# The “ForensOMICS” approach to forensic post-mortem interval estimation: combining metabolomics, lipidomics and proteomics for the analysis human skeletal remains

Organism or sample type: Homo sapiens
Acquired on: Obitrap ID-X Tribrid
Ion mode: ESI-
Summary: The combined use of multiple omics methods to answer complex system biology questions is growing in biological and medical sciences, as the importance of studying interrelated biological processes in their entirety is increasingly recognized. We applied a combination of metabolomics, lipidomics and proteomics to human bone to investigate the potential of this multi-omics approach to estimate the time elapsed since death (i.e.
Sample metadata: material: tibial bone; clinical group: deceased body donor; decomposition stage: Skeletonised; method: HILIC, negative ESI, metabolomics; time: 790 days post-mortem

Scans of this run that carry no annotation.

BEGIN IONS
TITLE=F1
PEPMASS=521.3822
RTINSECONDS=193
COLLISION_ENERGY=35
84.028 4
85.867 4
112.985 39
163.112 77
180.911 10
248.899 25
248.959 15
267.268 6
316.886 11
338.876 6
384.873 7
406.864 8
427.682 4
475.321 8
477.393 100
521.377 7
END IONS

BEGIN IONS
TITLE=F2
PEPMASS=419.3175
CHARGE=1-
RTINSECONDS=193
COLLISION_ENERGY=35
89.024 100
93.120 32
139.864 33
148.956 48
284.149 34
284.934 35
322.291 31
357.282 60
372.459 36
END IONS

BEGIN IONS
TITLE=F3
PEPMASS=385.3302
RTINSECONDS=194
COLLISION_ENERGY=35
62.921 4
75.008 6
112.985 100
180.911 14
180.921 6
180.972 6
248.899 18
248.959 11
256.292 4
274.899 4
385.331 37
END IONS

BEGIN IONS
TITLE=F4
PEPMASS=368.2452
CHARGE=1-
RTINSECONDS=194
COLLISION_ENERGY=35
66.890 9
84.994 10
87.939 10
105.059 10
181.035 11
183.049 12
187.048 11
199.044 20
224.076 46
266.013 17
268.065 15
296.097 55
324.092 100
329.960 13
END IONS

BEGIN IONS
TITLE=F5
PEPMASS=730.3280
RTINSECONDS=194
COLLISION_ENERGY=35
89.973 35
100.934 46
115.921 26
158.976 82
171.022 25
242.918 25
462.288 62
492.077 30
541.335 34
552.337 41
594.384 51
604.847 29
684.436 100
END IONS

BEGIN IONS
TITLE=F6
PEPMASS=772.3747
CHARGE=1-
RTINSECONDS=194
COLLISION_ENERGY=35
100.933 100
101.936 20
106.963 22
107.143 25
120.035 25
145.993 31
158.974 97
202.249 41
227.890 45
305.226 40
341.300 34
540.626 40
594.380 82
724.877 39
726.479 47
END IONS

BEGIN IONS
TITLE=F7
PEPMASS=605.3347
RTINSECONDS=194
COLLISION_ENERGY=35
84.924 18
100.933 100
106.111 15
107.105 17
112.985 22
115.920 63
158.975 89
457.891 19
END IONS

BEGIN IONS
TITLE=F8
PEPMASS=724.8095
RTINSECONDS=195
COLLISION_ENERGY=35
112.986 63
241.765 54
248.899 100
292.985 48
316.887 65
373.250 55
384.874 58
460.107 50
687.410 53
END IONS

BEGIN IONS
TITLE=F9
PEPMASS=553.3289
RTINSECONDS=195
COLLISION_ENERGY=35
75.274 11
76.356 13
81.333 12
87.092 13
98.508 13
100.933 33
102.299 12
124.477 13
130.697 13
158.974 18
173.408 100
END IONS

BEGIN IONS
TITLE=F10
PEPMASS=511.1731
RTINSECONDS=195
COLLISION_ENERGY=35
102.956 77
112.985 29
205.168 29
228.015 30
238.869 30
238.930 30
300.265 21
306.858 33
310.898 24
315.061 29
333.072 100
418.851 23
465.169 83
END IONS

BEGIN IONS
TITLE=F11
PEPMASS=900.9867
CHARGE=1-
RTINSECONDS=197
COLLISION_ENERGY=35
95.133 30
103.930 39
107.138 37
124.964 49
129.164 40
161.824 44
187.926 68
224.835 58
251.912 63
254.288 60
418.000 62
497.288 69
501.260 61
619.121 68
900.985 100
END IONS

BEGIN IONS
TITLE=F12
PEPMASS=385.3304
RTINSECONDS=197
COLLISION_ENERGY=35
107.117 5
112.985 100
180.911 23
180.972 15
182.869 5
248.899 23
248.959 7
263.208 7
283.156 6
385.331 44
END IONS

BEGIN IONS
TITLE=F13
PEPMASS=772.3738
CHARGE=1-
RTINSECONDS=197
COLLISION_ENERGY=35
89.932 18
90.051 16
95.045 18
100.933 100
107.015 26
107.019 19
108.944 20
115.920 69
121.076 25
130.160 26
158.975 88
175.803 29
176.909 32
425.840 38
462.284 44
510.253 37
511.960 35
537.499 38
558.835 35
594.381 78
726.479 49
END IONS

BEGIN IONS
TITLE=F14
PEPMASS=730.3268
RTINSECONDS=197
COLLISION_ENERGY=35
100.930 32
100.934 47
110.931 28
115.921 54
158.975 88
261.827 29
274.186 31
386.453 32
462.287 100
469.983 34
521.785 35
540.255 32
552.338 46
594.385 38
617.880 32
684.437 82
696.641 34
717.242 33
END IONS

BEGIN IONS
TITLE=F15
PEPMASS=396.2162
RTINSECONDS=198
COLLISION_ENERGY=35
70.976 6
191.945 12
206.175 7
271.707 7
351.196 7
396.216 100
END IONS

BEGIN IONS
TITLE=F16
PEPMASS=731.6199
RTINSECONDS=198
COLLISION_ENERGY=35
89.030 8
89.036 8
91.004 8
110.961 7
112.023 8
132.836 7
182.115 9
333.119 7
399.349 100
431.266 9
463.290 13
487.424 8
553.340 15
554.479 9
595.387 12
685.437 11
712.756 8
END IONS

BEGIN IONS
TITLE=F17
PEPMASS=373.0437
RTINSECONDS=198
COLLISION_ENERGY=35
256.274 67
304.913 70
345.048 72
357.014 100
371.225 90
END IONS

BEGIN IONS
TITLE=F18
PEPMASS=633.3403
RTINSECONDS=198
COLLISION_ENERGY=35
100.048 85
164.096 81
256.215 87
277.228 86
377.933 84
433.205 84
511.445 82
528.392 100
614.313 98
END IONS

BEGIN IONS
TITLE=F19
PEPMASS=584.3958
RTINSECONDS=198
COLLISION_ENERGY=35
79.040 8
147.986 6
161.089 7
292.230 6
308.715 7
399.346 100
496.586 6
514.990 6
575.590 6
END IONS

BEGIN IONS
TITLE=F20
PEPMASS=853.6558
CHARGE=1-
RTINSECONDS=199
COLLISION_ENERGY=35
104.887 60
105.031 50
115.944 55
128.877 71
150.173 64
159.828 89
213.829 86
376.374 80
386.374 100
401.228 90
523.573 93
617.632 99
680.480 91
END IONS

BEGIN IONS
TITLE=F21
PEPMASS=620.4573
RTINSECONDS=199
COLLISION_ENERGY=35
113.114 23
161.886 21
355.302 22
413.883 24
430.408 28
459.412 24
467.005 23
523.555 26
620.453 100
END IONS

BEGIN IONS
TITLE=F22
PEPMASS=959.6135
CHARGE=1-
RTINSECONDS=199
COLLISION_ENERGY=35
110.917 3
119.103 3
125.001 4
149.096 7
191.940 5
226.967 4
253.293 4
301.694 4
311.199 19
473.305 17
635.408 12
669.475 5
817.616 5
959.615 100
END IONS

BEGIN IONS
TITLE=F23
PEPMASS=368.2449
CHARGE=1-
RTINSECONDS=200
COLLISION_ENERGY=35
78.043 6
78.935 5
117.838 6
161.037 5
163.073 6
181.034 6
183.050 15
199.044 29
224.076 54
251.998 7
264.035 7
266.013 11
268.066 12
283.760 7
296.097 48
324.092 100
END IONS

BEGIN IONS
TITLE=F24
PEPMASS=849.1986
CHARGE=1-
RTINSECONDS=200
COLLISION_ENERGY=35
91.021 18
107.028 19
149.009 46
163.211 26
165.040 100
209.960 27
223.027 67
225.881 28
226.201 27
231.786 29
END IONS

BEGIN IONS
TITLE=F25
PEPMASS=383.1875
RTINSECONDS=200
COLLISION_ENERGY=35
84.938 3
99.925 13
100.933 5
107.031 2
115.920 6
116.928 42
141.835 2
166.923 2
187.057 1
233.769 2
239.824 2
253.252 2
321.188 2
339.198 4
353.178 2
371.188 4
383.187 100
END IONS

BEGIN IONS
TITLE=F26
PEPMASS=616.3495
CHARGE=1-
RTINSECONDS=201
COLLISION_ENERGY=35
104.958 4
174.956 8
239.163 5
283.263 28
322.301 5
375.236 5
376.241 11
413.219 17
480.295 20
481.210 6
481.298 100
571.348 91
END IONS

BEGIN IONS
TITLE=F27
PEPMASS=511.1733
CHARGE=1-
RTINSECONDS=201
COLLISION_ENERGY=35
91.044 8
102.956 19
112.985 9
133.039 6
165.864 6
214.878 6
225.998 10
238.930 17
241.826 6
260.881 12
299.762 7
315.061 22
333.072 100
335.973 6
374.847 7
421.111 6
465.168 64
471.689 7
480.310 7
END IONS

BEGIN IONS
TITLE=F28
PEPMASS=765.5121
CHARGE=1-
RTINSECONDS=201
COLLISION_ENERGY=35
85.057 2
113.991 3
125.036 4
153.125 4
159.116 5
360.326 5
459.953 5
481.655 5
629.321 7
719.372 12
719.569 9
765.513 100
END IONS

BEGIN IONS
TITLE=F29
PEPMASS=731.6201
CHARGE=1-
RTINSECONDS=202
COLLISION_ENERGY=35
283.265 5
399.349 100
462.288 3
463.290 6
553.340 10
595.387 10
685.438 15
END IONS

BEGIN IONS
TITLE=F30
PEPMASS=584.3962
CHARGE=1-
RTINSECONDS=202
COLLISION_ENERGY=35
399.346 100
538.211 5
END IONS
